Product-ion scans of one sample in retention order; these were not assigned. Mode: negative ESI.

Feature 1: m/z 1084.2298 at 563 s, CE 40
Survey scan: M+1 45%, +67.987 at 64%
213.7943 14
247.7734 14
300.9973 100
318.1620 14
710.7933 26
710.9178 15
731.5132 16

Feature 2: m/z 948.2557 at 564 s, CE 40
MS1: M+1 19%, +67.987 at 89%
96.9594 18
258.7299 19
279.8022 20
300.9766 100
322.9117 19
441.4703 23
710.5175 41

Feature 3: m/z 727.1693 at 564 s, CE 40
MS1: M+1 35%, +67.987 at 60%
51.9365 15
56.9283 16
108.9127 16
152.9959 43
300.9725 100
301.0158 47
301.0401 18
591.2010 26
711.2784 55

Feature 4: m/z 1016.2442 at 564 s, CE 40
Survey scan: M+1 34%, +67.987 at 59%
110.0495 8
116.9967 10
163.1401 8
198.0562 9
214.1751 100
214.2014 42
300.9857 37
382.2010 9
495.8004 9
978.1268 10

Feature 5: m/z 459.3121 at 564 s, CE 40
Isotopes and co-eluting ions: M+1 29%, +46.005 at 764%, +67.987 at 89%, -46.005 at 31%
78.9585 12
98.0006 21
152.9962 9
187.8797 6
255.2373 18
279.2361 10
300.9622 14
301.0040 29
325.2590 19
335.4021 6
391.2333 7
397.3159 11
399.2227 17
403.4635 7
415.3277 22
423.3060 6
459.3126 100

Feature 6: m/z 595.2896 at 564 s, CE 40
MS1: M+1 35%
75.0076 3
78.9579 28
91.9869 3
96.9692 7
152.9951 35
241.0122 17
279.2329 40
301.0035 19
315.0525 5
595.2891 100

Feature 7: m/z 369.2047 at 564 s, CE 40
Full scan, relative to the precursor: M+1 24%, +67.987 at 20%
59.0130 5
72.0348 3
78.9582 5
112.9862 4
116.8399 3
116.9948 3
136.9325 6
146.9619 6
160.9770 5
164.9264 15
174.9567 5
179.0924 3
232.9187 5
257.2278 16
263.0618 3
300.9825 10
301.2170 100
309.0008 4
348.9976 6

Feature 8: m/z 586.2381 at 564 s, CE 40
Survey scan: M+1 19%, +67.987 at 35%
78.9579 58
152.9951 100
165.9836 9
251.0672 9
255.2350 12
262.0134 14
280.0227 10
300.9676 26
301.0102 40
431.2217 12
518.2474 58
521.0416 8
540.2455 8
586.2400 43

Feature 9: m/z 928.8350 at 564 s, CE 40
73.9159 8
78.9278 8
78.9583 11
84.8831 9
123.0632 10
152.9965 21
205.9354 9
216.0638 100
300.9751 18
301.0082 18
433.2411 19
684.5957 10

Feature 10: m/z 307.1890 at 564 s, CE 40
102.9557 100
112.9848 15
116.9955 2
170.9456 8
190.9927 2
216.0278 4
216.0627 6
221.7604 3
226.9948 3
238.9344 4
239.1758 2
239.2015 50
247.0007 3
266.9896 5
286.9956 3
307.1886 24

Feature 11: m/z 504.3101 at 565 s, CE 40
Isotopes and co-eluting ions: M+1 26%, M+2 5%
78.9579 15
152.9950 3
168.0426 3
224.0691 9
279.2331 100
301.0049 2
504.3102 55

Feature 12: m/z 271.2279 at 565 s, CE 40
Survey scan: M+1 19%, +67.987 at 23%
186.9996 1
202.9942 1
204.9911 3
211.0016 1
223.2073 5
225.2220 53
230.9880 2
231.0102 2
233.2315 1
250.9949 2
271.2279 100

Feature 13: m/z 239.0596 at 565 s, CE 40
59.0131 3
74.9904 5
91.0162 2
91.0220 6
102.9557 40
112.9859 4
149.0102 2
190.9947 3
206.9991 2
214.2502 6
218.9899 4
219.0099 2
222.9927 4
223.0281 100
224.0513 4

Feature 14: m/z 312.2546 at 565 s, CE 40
74.0236 100
129.9457 2
146.9618 8
147.9651 7
149.0970 6
150.1006 4
174.9574 11
175.9586 18
215.9398 5
215.9760 10
216.0124 3
221.7533 6
268.2667 5
300.9823 4
312.2589 96

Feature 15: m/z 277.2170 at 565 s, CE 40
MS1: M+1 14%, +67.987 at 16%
52.0475 1
53.9682 1
57.8958 1
121.0298 2
146.0824 3
147.0819 3
192.9907 5
205.1608 2
209.0823 2
216.9907 2
228.9922 3
233.1915 13
256.9870 4
277.2208 100

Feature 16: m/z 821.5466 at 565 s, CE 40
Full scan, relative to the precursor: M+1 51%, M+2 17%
78.9586 57
93.9111 44
277.2204 63
279.2365 95
300.9791 100
301.0112 52

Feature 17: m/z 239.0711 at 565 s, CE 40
74.9901 2
91.0210 3
102.9557 21
112.9857 2
149.0106 2
170.9454 1
178.9940 1
190.9948 2
195.1399 1
199.0016 1
206.9987 1
218.9887 1
219.0102 1
223.0280 46
224.0500 2
239.0714 100

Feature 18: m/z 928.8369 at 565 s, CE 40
78.9585 23
152.9963 30
160.1347 13
179.0210 14
301.0017 100
433.2374 23
710.1105 26
710.2252 20

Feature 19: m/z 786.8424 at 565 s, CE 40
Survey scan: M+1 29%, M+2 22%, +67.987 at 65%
145.9988 15
300.9976 100
337.3689 14
536.3887 16
710.1583 36

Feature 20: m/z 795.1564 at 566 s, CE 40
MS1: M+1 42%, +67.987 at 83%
91.0272 17
103.1117 16
279.9385 16
300.9760 100
301.0177 29
307.2263 16
710.1456 27
710.2604 30

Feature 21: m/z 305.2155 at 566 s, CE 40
72.9930 2
79.9562 47
80.9643 3
118.9664 10
146.9603 53
162.9488 3
174.9554 68
216.0793 12
216.1170 4
216.9914 5
221.7530 5
236.9510 9
244.9850 6
264.9884 13
284.9982 4
300.9871 5
305.2155 100

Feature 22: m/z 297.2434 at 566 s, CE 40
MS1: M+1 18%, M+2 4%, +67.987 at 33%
57.0336 1
59.0127 46
71.0130 1
92.9273 1
100.8576 1
102.9562 1
132.9809 2
149.0094 5
160.9778 4
206.1135 1
212.0844 1
225.2243 3
228.9919 3
253.2565 1
256.9875 4
264.9883 2
276.9894 5
279.2353 1
297.2436 100

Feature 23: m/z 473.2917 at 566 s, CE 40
105.0343 7
132.0219 9
133.0291 14
134.0373 12
137.8241 6
148.0535 7
160.0160 56
175.0391 100
193.0523 10
205.1612 10
297.2455 13
301.0049 40
427.3320 9
455.3206 11

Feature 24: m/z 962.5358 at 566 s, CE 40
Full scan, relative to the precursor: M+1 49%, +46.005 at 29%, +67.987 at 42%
94.0345 12
100.1352 14
212.7869 15
300.9872 100
710.0079 28

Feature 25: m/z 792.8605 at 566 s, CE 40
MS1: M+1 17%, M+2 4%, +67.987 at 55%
173.9716 27
300.9663 34
301.0074 100
481.2178 24
710.6673 47

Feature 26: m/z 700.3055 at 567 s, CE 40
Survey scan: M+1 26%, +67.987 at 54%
50.9544 33
87.9854 35
112.9854 77
216.2742 71
301.0000 100

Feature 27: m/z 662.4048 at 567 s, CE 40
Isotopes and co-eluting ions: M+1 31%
78.9584 43
169.0472 23
171.1039 100
279.2348 47
300.9712 80
301.0133 44
662.4085 31

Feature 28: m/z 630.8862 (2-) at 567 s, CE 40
106.8256 6
110.9748 8
125.5788 7
127.5163 6
152.9953 8
170.8792 6
171.1020 58
195.7951 8
208.8837 7
213.7368 21
213.7623 100
279.2327 23
300.9858 38
388.3587 6
559.6335 7

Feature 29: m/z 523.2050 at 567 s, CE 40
78.9579 46
96.9696 6
112.9847 57
114.9902 13
116.1450 5
152.9951 100
180.9744 7
220.9829 25
241.7989 5
248.9628 12
250.9667 13
300.9912 16
455.2212 24

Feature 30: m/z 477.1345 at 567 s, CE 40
78.9579 43
80.0170 7
152.9959 14
214.0027 14
214.0349 46
214.0763 14
214.1085 9
217.1929 7
221.7539 15
273.8283 8
279.2386 9
280.2397 16
300.9940 22
477.1351 100

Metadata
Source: Triticum aestivum
MS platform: Thermo Q Exactive HF-X Orbitrap
Preparation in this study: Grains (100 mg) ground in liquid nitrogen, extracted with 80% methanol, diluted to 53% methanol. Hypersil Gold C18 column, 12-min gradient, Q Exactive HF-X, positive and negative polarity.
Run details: method: negative polarity, C18; strain: Zhoumai 22; extract: 80% methanol; material: grain; chromatography: Reversed phase; Thermo Hypersil GOLD C18 (100 x 2.1mm, 1.9um)
Title: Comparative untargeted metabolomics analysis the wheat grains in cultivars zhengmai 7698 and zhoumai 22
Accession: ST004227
